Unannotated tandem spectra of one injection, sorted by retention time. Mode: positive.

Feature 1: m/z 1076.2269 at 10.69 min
1076.2256 (100), 1073.2421 (24), 1073.7502 (16), 1074.2716 (11), 1047.7247 (10), 87.0446 (8), 229.1435 (7), 1048.2379 (6), 1048.7230 (6), 1053.2349 (4), 737.4964 (3), 371.2353 (3), 1046.7009 (3), 1052.7349 (3), 1053.6752 (3), 1073.6770 (3), 1072.7830 (3), 1053.1876 (3)

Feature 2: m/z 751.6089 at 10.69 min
751.6036 (100), 749.5105 (23), 725.1475 (17), 725.4878 (16), 706.1456 (11), 725.8280 (11), 706.4760 (10), 749.8350 (10), 706.8163 (8), 748.4898 (8), 748.6333 (7), 749.6336 (6), 748.8284 (6), 726.1522 (5), 750.0165 (5), 749.0540 (5), 749.1825 (4), 117.0937 (4)

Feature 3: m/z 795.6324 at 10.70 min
795.6317 (100), 793.4821 (31), 791.5323 (8), 117.0885 (8), 737.5065 (7), 467.3081 (7), 554.8727 (7), 792.0333 (7), 505.3405 (5), 325.2165 (5), 706.1508 (5), 447.2887 (5), 641.9362 (5), 621.4191 (5), 438.2789 (4), 87.0439 (4), 99.0768 (4), 495.3083 (4)

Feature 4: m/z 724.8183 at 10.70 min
724.8149 (100), 706.1522 (27), 723.1728 (22), 706.4814 (19), 685.4301 (14), 87.0441 (14), 117.0900 (8), 721.5143 (7), 81.0299 (7), 438.2915 (6), 389.2477 (6), 686.4286 (5), 115.0736 (5), 706.8252 (5), 409.2560 (5), 175.1338 (5), 380.2525 (4), 447.2935 (4)

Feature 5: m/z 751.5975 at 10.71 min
751.6025 (100), 725.8195 (19), 749.4948 (16), 725.4979 (15), 749.8436 (12), 749.5999 (10), 706.1525 (7), 726.1689 (5), 748.8514 (5), 471.3069 (5), 706.8464 (5), 749.9589 (5), 748.5182 (5), 747.4841 (4), 351.2198 (4), 738.7792 (4), 215.1437 (4), 748.5582 (4)

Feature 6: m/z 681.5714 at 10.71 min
365.1358 (100), 337.1034 (39), 366.1372 (20), 338.1074 (9), 678.4141 (6), 367.1422 (2), 679.4693 (2)

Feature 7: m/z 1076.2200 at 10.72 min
1076.2290 (100), 1074.2506 (19), 1073.7490 (18), 1048.2200 (9), 1073.2379 (9), 87.0431 (9), 1053.1989 (7), 1074.6960 (4), 1047.7480 (4), 81.0295 (4), 1052.6991 (4), 533.3275 (4), 447.3037 (4), 145.0851 (3), 261.1630 (3), 203.1277 (3), 859.1504 (3), 738.4843 (3)

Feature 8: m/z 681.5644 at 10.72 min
365.1354 (100), 337.1031 (62), 681.5666 (41), 366.1373 (25), 338.1083 (12), 678.4147 (5), 679.4596 (5), 367.1395 (5), 278.9255 (3), 365.0655 (3), 359.2328 (3), 590.0615 (2), 243.1033 (2), 663.4678 (2), 276.7460 (2), 368.1454 (2), 612.4156 (2), 679.3894 (2)

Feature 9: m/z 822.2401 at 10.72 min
820.2324 (100), 820.5635 (100), 803.2222 (44), 818.5787 (44), 802.8790 (38), 819.9026 (36), 87.0413 (29), 525.3716 (25), 819.5804 (22), 819.6293 (21), 510.3192 (21), 81.0308 (20), 818.9260 (20), 820.1674 (19), 337.1148 (19), 819.5114 (18), 175.1371 (17), 353.9305 (16)

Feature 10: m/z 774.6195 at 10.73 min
706.6298 (100), 707.6318 (56), 770.6228 (41), 771.6144 (29), 708.6351 (16), 706.4742 (14), 725.8288 (12), 772.5841 (7), 725.4929 (7), 772.6211 (7), 706.1449 (6), 226.9449 (6), 770.5191 (6), 337.1104 (6), 715.4587 (6), 772.5173 (6), 694.4776 (6), 772.7642 (5)

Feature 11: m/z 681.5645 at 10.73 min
365.1349 (100), 337.1041 (47), 681.5614 (42), 366.1389 (20), 678.4110 (7), 338.1039 (6), 495.2725 (4), 367.1426 (3), 438.2953 (3), 679.4623 (3), 282.2793 (3), 679.9110 (3), 339.1100 (2), 377.2442 (2), 679.5582 (2), 99.0803 (2)

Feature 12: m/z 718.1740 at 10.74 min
715.4839 (100), 716.1492 (98), 715.8184 (88), 283.2628 (41), 233.1745 (36), 87.0424 (30), 81.0312 (29), 99.0796 (27), 467.3044 (27), 466.2953 (23), 157.1041 (22), 409.2679 (21), 621.4183 (18), 117.0905 (16), 716.4980 (16), 429.2810 (16), 305.8665 (15), 554.3774 (15)

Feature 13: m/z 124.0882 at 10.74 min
124.0869 (100), 123.0915 (15), 123.9667 (10), 124.0391 (7)

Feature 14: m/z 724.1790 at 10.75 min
724.1741 (100), 685.4327 (82), 87.0435 (57), 81.0309 (49), 99.0805 (47), 621.4138 (39), 447.2887 (37), 467.3076 (37), 679.4513 (37), 438.2913 (34), 706.1497 (33), 706.4791 (33), 273.1883 (31), 686.4430 (30), 389.2599 (28), 175.1278 (28), 283.2616 (27), 325.2256 (26)

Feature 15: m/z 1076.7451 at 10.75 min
1076.7397 (100), 1073.7471 (19), 1074.2572 (18), 1074.7606 (17), 87.0445 (5), 1073.2509 (5), 1052.7258 (4), 621.4177 (3), 795.5231 (3), 389.2519 (3), 1072.2233 (3), 261.1797 (3), 81.0306 (3), 1053.6899 (3), 186.1254 (3), 737.4984 (3), 1075.0831 (3), 969.6714 (2)

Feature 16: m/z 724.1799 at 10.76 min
724.1729 (100), 685.4320 (59), 87.0433 (33), 679.4598 (33), 283.2638 (31), 438.2901 (28), 706.1445 (28), 175.1315 (27), 117.0932 (26), 621.4113 (26), 467.3058 (23), 721.5143 (23), 325.2191 (21), 722.5244 (21), 720.6387 (20), 563.3762 (20), 81.0309 (20), 447.2908 (19)

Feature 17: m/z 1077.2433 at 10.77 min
1077.2457 (100), 1075.7220 (55), 1074.2628 (16), 1073.7561 (12), 1074.7657 (8), 1073.2482 (8), 1075.2662 (7), 117.0903 (4), 447.2856 (4), 1052.7128 (4), 563.3803 (3), 87.0442 (3), 1053.2305 (3), 1074.1550 (2), 1054.2064 (2), 795.5210 (2), 1075.3260 (2), 200.1229 (2)

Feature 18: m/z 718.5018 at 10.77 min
715.8118 (100), 715.4869 (91), 117.0920 (60), 716.1521 (49), 389.2536 (46), 438.2782 (46), 716.9932 (45), 87.0452 (43), 716.4881 (42), 679.4489 (39), 81.0307 (38), 337.1098 (38), 621.4145 (37), 283.2589 (36), 99.0813 (35), 351.2271 (26), 429.2812 (26), 157.0993 (25)

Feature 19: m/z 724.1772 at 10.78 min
724.1752 (100), 685.4343 (52), 87.0450 (39), 447.2857 (37), 409.2689 (35), 117.0897 (33), 721.4884 (32), 325.2191 (32), 467.8106 (31), 621.4176 (31), 233.1745 (29), 563.3742 (29), 467.3083 (29), 99.0809 (28), 267.1776 (28), 612.4081 (28), 438.2858 (28), 496.3300 (27)

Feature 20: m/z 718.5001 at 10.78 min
715.8143 (100), 563.3771 (79), 505.3280 (79), 438.2880 (78), 447.2943 (74), 679.4590 (74), 175.1339 (70), 267.1809 (69), 716.1481 (67), 389.2538 (64), 283.2662 (63), 87.0452 (62), 117.0909 (56), 380.2400 (56), 233.1748 (54), 525.3527 (54), 621.4202 (54), 716.4821 (52)

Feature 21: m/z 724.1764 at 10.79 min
724.1808 (100), 467.3083 (64), 117.0923 (62), 685.4369 (58), 621.4185 (53), 679.4614 (49), 325.2220 (45), 563.3754 (43), 305.8728 (42), 389.2426 (40), 87.0445 (39), 409.2642 (38), 99.0794 (37), 447.2910 (37), 438.2804 (32), 244.1642 (31), 157.1204 (31), 247.8245 (29)

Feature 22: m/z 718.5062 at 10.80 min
447.2936 (100), 117.0899 (100), 467.3131 (80), 621.4178 (63), 715.8190 (61), 389.2493 (60), 525.3545 (56), 233.1737 (53), 716.1519 (53), 157.1234 (53), 715.4770 (52), 267.1739 (50), 87.0435 (47), 313.2004 (47), 273.1854 (47), 99.0800 (47), 108.0853 (46), 380.2580 (46)

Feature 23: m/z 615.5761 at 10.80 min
615.5773 (100), 612.4027 (6), 613.3447 (5), 611.8851 (4), 612.9109 (4), 573.3641 (3), 613.4141 (3), 612.5771 (2), 613.5001 (2), 291.2264 (2), 365.1385 (2), 611.3964 (2), 293.2122 (2), 595.3608 (2), 380.2464 (2), 428.2519 (2), 487.3207 (2), 135.0038 (2)

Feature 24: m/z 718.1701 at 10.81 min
117.0905 (100), 175.1315 (66), 157.1206 (60), 247.8299 (58), 447.2884 (56), 621.4166 (51), 215.1442 (47), 467.3027 (47), 438.2880 (46), 81.0312 (46), 505.3359 (44), 233.1740 (43), 325.2234 (43), 305.8691 (42), 186.1208 (42), 715.8098 (42), 715.4769 (41), 248.1675 (39)

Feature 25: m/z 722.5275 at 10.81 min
525.3506 (100), 117.0917 (90), 267.1746 (75), 496.3286 (74), 447.2926 (69), 467.3099 (68), 621.4175 (63), 679.4634 (62), 215.1466 (62), 305.8702 (62), 389.2521 (62), 438.2859 (58), 87.0439 (58), 99.0817 (55), 325.2133 (52), 505.3335 (49), 81.0313 (47), 496.8280 (45)

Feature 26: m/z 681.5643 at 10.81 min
365.1356 (100), 681.5621 (60), 337.1031 (53), 366.1373 (28), 338.1041 (12), 678.4100 (8), 679.4232 (6), 663.4421 (3), 679.5893 (3), 337.0492 (3), 366.1016 (2), 401.2698 (2), 525.3401 (2), 496.3358 (2), 99.0777 (2), 228.8174 (2), 264.2664 (2), 365.0840 (2)

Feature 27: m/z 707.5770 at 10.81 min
365.1348 (100), 707.5794 (87), 366.1389 (31), 705.7947 (15), 639.5346 (13), 705.4733 (9), 704.9725 (8), 705.9945 (8), 117.0908 (8), 186.1238 (7), 267.1808 (6), 101.0972 (6), 305.8685 (6), 259.8477 (6), 704.8317 (6), 447.2972 (5), 670.4478 (5), 389.2515 (5)

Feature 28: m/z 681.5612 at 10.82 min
365.1346 (100), 681.5645 (62), 337.1043 (49), 366.1399 (15), 338.1082 (8), 678.4120 (7), 367.1408 (3), 679.4135 (3), 632.4271 (3), 679.4612 (2), 551.3349 (2)

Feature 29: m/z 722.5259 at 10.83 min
117.0909 (100), 175.1338 (88), 679.4569 (85), 389.2511 (83), 267.1756 (82), 438.2890 (77), 273.1868 (74), 496.3271 (74), 563.3795 (69), 447.2933 (66), 621.4199 (62), 186.1227 (61), 363.9140 (55), 438.7925 (54), 505.3339 (53), 467.3083 (51), 554.3738 (48), 215.1477 (45)

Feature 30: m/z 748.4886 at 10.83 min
725.8340 (100), 725.4976 (90), 726.1737 (81), 744.8316 (34), 726.4977 (30), 676.5852 (22), 744.4998 (17), 746.5837 (16), 745.1685 (13), 309.2805 (11), 727.1580 (10), 746.6435 (10), 677.5882 (9), 728.2434 (7), 545.3613 (7), 726.8417 (7), 745.5565 (6), 389.2492 (6)

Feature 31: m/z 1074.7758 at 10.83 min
1074.7660 (100), 853.5893 (27), 99.0808 (27), 911.6319 (26), 117.0928 (22), 621.4209 (22), 389.2492 (21), 679.4482 (21), 505.3384 (20), 796.5469 (20), 1073.2535 (20), 737.5020 (14), 795.5536 (14), 1072.2610 (14), 387.2351 (11), 563.3700 (11), 913.6292 (11), 87.0453 (10)

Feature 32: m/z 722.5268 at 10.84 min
496.3290 (100), 305.8718 (88), 679.4586 (77), 389.2569 (77), 438.2877 (72), 621.4114 (70), 409.2701 (67), 447.2902 (66), 175.1345 (65), 505.3350 (64), 99.0807 (57), 267.1740 (56), 525.3457 (56), 117.0902 (55), 719.4959 (52), 467.8104 (50), 554.3706 (49), 233.1761 (49)

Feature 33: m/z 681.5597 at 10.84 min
365.1353 (100), 681.5627 (67), 337.1049 (52), 366.1393 (20), 678.4090 (12), 338.1052 (7), 367.1391 (4), 117.0911 (4), 293.1908 (3), 497.3296 (3), 365.0562 (2), 679.4539 (2), 337.0623 (2), 648.9785 (2)

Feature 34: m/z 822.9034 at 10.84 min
822.9001 (100), 821.2610 (21), 820.9158 (20), 820.5646 (16), 821.0406 (12), 683.4991 (12), 554.8724 (9), 554.3773 (8), 725.4942 (8), 725.8228 (8), 325.2137 (7), 389.2525 (7), 87.0446 (6), 583.3815 (6), 615.5899 (6), 802.8758 (6), 820.2302 (6), 819.5723 (6)

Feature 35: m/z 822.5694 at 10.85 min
822.5656 (100), 820.5642 (16), 820.9102 (13), 820.2308 (7), 819.8915 (7), 795.5421 (6), 819.4888 (5), 683.4987 (5), 117.0900 (5), 818.5737 (4), 803.2054 (4), 803.5560 (4), 87.0417 (4), 815.5705 (4), 821.0617 (4), 820.4792 (4), 467.8174 (4), 818.8942 (4)

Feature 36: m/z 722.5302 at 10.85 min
447.2932 (100), 505.3360 (94), 679.4545 (94), 438.2901 (93), 389.2501 (90), 525.3517 (89), 409.2658 (86), 496.3343 (79), 467.3085 (74), 621.4200 (72), 117.0904 (71), 583.3935 (64), 554.3685 (64), 157.1216 (58), 344.9012 (58), 175.1341 (56), 363.9158 (55), 563.3718 (55)

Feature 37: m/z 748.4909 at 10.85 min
725.8287 (100), 725.4950 (89), 726.1614 (58), 726.5065 (28), 745.5081 (27), 744.5007 (26), 744.8350 (16), 745.1771 (15), 748.4968 (15), 745.5868 (13), 746.6323 (13), 676.5866 (12), 726.8347 (11), 727.1724 (11), 745.1187 (9), 309.2817 (8), 683.5024 (7), 701.4735 (7)

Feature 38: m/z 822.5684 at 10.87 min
822.5659 (100), 820.9111 (25), 820.5689 (17), 819.9069 (11), 725.8323 (7), 820.2270 (6), 802.8839 (5), 117.0905 (5), 438.2903 (4), 815.2462 (4), 818.5947 (4), 725.5078 (4), 819.4694 (4), 555.3730 (4), 818.5444 (3), 175.1275 (3), 819.6053 (3), 726.1530 (3)

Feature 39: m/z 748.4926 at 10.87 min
725.8295 (100), 725.4984 (70), 726.1644 (63), 744.8314 (49), 745.1643 (40), 744.4980 (28), 726.4891 (23), 745.5061 (17), 727.1678 (14), 309.2803 (12), 726.8330 (11), 745.8391 (10), 327.2300 (9), 745.6046 (9), 745.5569 (9), 748.5035 (8), 337.1003 (6), 591.3743 (6)

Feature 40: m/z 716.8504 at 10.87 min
117.0917 (100), 467.3060 (85), 438.2899 (78), 447.2922 (65), 175.1333 (56), 81.0304 (56), 389.2481 (55), 409.2757 (55), 313.1976 (51), 679.4545 (49), 505.3351 (48), 563.3752 (48), 380.2490 (45), 525.3550 (44), 525.8494 (43), 325.2177 (41), 496.3306 (40), 467.8114 (40)

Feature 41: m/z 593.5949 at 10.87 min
310.3115 (100), 593.5955 (58), 311.3150 (27), 309.3204 (19), 327.3372 (18), 328.3451 (7), 591.4999 (6), 591.3755 (6), 310.2045 (6), 282.2729 (5), 591.4458 (5), 472.1565 (4), 590.3817 (4), 268.2900 (4), 119.0875 (4), 341.2097 (4), 311.3542 (3), 396.4158 (3)

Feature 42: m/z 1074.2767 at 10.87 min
1074.2660 (100), 795.5296 (23), 621.4225 (22), 969.6844 (21), 737.4977 (17), 447.2954 (16), 679.4628 (15), 99.0791 (15), 853.5806 (14), 1052.7333 (13), 1072.2941 (13), 117.0889 (11), 622.4125 (11), 677.4548 (11), 725.5082 (11), 1071.8113 (10), 563.3871 (10), 854.5835 (10)

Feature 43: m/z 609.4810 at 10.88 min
609.4803 (100), 327.2245 (52), 328.2311 (11), 337.1065 (7), 607.4554 (5), 607.3600 (5), 267.1560 (4), 164.9201 (4), 258.2782 (3), 565.2837 (3), 146.1506 (3), 226.9505 (3), 241.9180 (3), 252.8734 (3), 566.7264 (3), 601.0544 (3), 158.9658 (3), 311.3040 (3)

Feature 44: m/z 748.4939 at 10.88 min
725.8338 (100), 725.4971 (82), 726.1682 (56), 745.1698 (47), 726.4998 (38), 744.8367 (37), 744.4977 (25), 745.5143 (18), 610.4789 (14), 726.8268 (11), 748.4998 (10), 676.6064 (8), 746.5591 (8), 609.4814 (7), 309.2795 (7), 327.2249 (7), 328.2328 (5), 703.5086 (5)

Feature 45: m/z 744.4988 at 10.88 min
725.4978 (100), 744.5019 (99), 726.1610 (90), 725.8348 (67), 742.5037 (33), 327.2223 (30), 609.4917 (26), 726.4926 (23), 742.8291 (20), 87.0436 (14), 309.2820 (11), 610.4857 (11), 727.1692 (10), 175.1330 (9), 676.5784 (9), 725.1422 (9), 229.1383 (8), 741.9850 (8)

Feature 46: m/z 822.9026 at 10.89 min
822.9012 (100), 821.2454 (19), 820.5800 (19), 820.9141 (16), 117.0899 (10), 467.3113 (8), 820.2378 (8), 87.0423 (7), 819.8941 (7), 725.8376 (7), 505.3331 (6), 820.6420 (6), 679.4629 (6), 802.8787 (6), 819.6005 (6), 371.2407 (6), 345.2289 (5), 159.1379 (5)

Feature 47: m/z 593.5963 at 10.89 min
310.3092 (100), 593.6039 (51), 311.3146 (26), 309.3256 (20), 327.3366 (12), 525.2779 (5), 312.3240 (5), 111.0806 (4), 365.1357 (4), 241.7671 (4), 282.2755 (3), 352.2538 (3), 572.4860 (3), 299.3136 (3), 313.3171 (3), 90.9753 (3), 530.5723 (3), 205.1531 (3)

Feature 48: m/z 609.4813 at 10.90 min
609.4835 (100), 327.2275 (53), 328.2267 (16), 338.1036 (4), 329.2325 (3), 81.0305 (3), 225.8334 (3), 365.1318 (3), 607.4088 (3), 267.1646 (3), 606.4089 (2), 337.1033 (2), 228.8160 (2), 315.6846 (2), 339.2234 (2), 274.2713 (2), 593.5991 (2), 261.1714 (2)

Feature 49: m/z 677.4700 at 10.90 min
365.1362 (100), 337.1035 (42), 609.4825 (16), 366.1400 (16), 327.2236 (15), 610.4874 (6), 283.2548 (6), 338.1070 (5), 264.1697 (3), 525.3597 (3), 583.3884 (3), 377.2436 (3), 675.4438 (3), 675.9376 (2), 339.1100 (2)

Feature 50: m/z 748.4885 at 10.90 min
725.8324 (100), 725.4935 (81), 726.1629 (78), 744.8286 (45), 726.5007 (33), 744.5010 (27), 745.1728 (24), 745.5090 (14), 309.2798 (12), 609.4788 (9), 745.4592 (8), 726.8336 (7), 327.2241 (7), 748.4980 (7), 703.5261 (7), 745.4026 (7), 746.6419 (6), 745.8365 (6)

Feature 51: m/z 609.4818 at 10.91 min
609.4803 (100), 327.2261 (75), 328.2262 (18), 329.2332 (4), 337.0984 (3), 325.2045 (3), 226.9421 (3), 303.2085 (3), 473.0118 (2), 359.2238 (2), 293.1988 (2), 580.9800 (2), 606.3883 (2), 291.2171 (2), 229.1424 (2), 267.1789 (2), 366.1486 (2), 287.6896 (2)

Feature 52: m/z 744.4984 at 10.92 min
725.8290 (100), 744.4970 (77), 725.4995 (49), 726.1633 (38), 726.5024 (34), 742.8409 (33), 742.5110 (23), 609.4796 (22), 87.0431 (10), 741.5573 (10), 309.2809 (9), 327.2220 (9), 203.1220 (8), 328.2301 (8), 610.4847 (7), 676.5963 (7), 742.7603 (7), 200.1225 (7)

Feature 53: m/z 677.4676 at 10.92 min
365.1344 (100), 337.1050 (43), 366.1382 (17), 609.4776 (17), 327.2272 (12), 338.1099 (9), 283.2621 (7), 677.4666 (5), 675.4504 (5), 610.4828 (5), 367.1388 (3), 328.2376 (2), 365.0711 (2), 611.4738 (2), 206.1360 (2), 115.0751 (2)

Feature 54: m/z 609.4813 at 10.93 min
609.4773 (100), 327.2279 (77), 328.2282 (15), 337.0943 (7), 338.1014 (5), 365.1383 (4), 198.0828 (4), 257.1649 (4), 164.9182 (4), 572.9568 (4), 366.1433 (3), 142.9582 (3), 487.7448 (3), 312.9948 (3), 397.1956 (3), 87.0362 (3), 606.5172 (3), 496.3245 (3)

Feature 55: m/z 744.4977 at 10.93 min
744.4953 (100), 725.4995 (74), 725.8323 (61), 726.1618 (37), 742.8464 (26), 726.5000 (21), 87.0431 (19), 726.8290 (19), 327.2321 (13), 742.5280 (11), 229.1411 (10), 609.4770 (10), 741.5320 (9), 703.5258 (8), 610.4776 (7), 741.1880 (7), 573.3738 (7), 200.1225 (7)

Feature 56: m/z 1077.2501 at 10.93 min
1077.2472 (100), 1074.7736 (9), 1074.2626 (7), 1075.2711 (7), 795.5408 (3), 737.5077 (3), 679.4688 (3), 563.3755 (2), 853.5886 (2), 621.4168 (2), 1027.7089 (2), 969.6768 (2), 87.0432 (2), 912.6215 (2), 1028.7094 (1), 505.3370 (1), 680.4620 (1), 970.6630 (1)

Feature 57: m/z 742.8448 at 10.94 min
725.4966 (100), 725.8267 (71), 742.8472 (61), 739.5270 (29), 741.1891 (29), 726.1678 (25), 740.8597 (25), 327.2249 (24), 200.1240 (22), 505.3324 (19), 609.4746 (18), 87.0448 (17), 739.2634 (17), 739.6272 (16), 203.1256 (15), 266.8423 (15), 740.5063 (15), 671.6015 (14)

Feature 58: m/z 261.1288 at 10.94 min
259.2926 (100), 180.9973 (91), 90.9774 (79), 245.1458 (74), 80.9498 (62), 243.0307 (59)

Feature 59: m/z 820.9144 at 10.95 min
820.9105 (100), 703.5188 (46), 389.2494 (43), 771.5182 (43), 818.9374 (41), 186.1206 (34), 467.3085 (32), 818.2020 (30), 612.4126 (30), 117.0894 (27), 621.4255 (27), 725.8391 (25), 819.2546 (25), 438.2900 (25), 447.2861 (23), 679.4662 (23), 699.4862 (22), 726.1494 (21)

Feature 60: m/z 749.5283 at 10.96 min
725.8311 (100), 725.4965 (93), 726.1672 (52), 703.5240 (41), 726.5002 (25), 704.5252 (18), 745.5022 (14), 747.5051 (9), 726.8356 (8), 745.8359 (7), 749.5175 (7), 747.6082 (7), 747.4268 (6), 329.2451 (6), 746.1699 (5), 705.5159 (4), 727.1591 (4), 703.4332 (4)

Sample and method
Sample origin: Homo sapiens
MS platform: maXis
Study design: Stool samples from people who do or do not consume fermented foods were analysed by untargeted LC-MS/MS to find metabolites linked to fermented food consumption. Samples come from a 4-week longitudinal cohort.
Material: feces
Project: Danone fermentation study
Tags: fecal, fermentation, fermented foods
MassIVE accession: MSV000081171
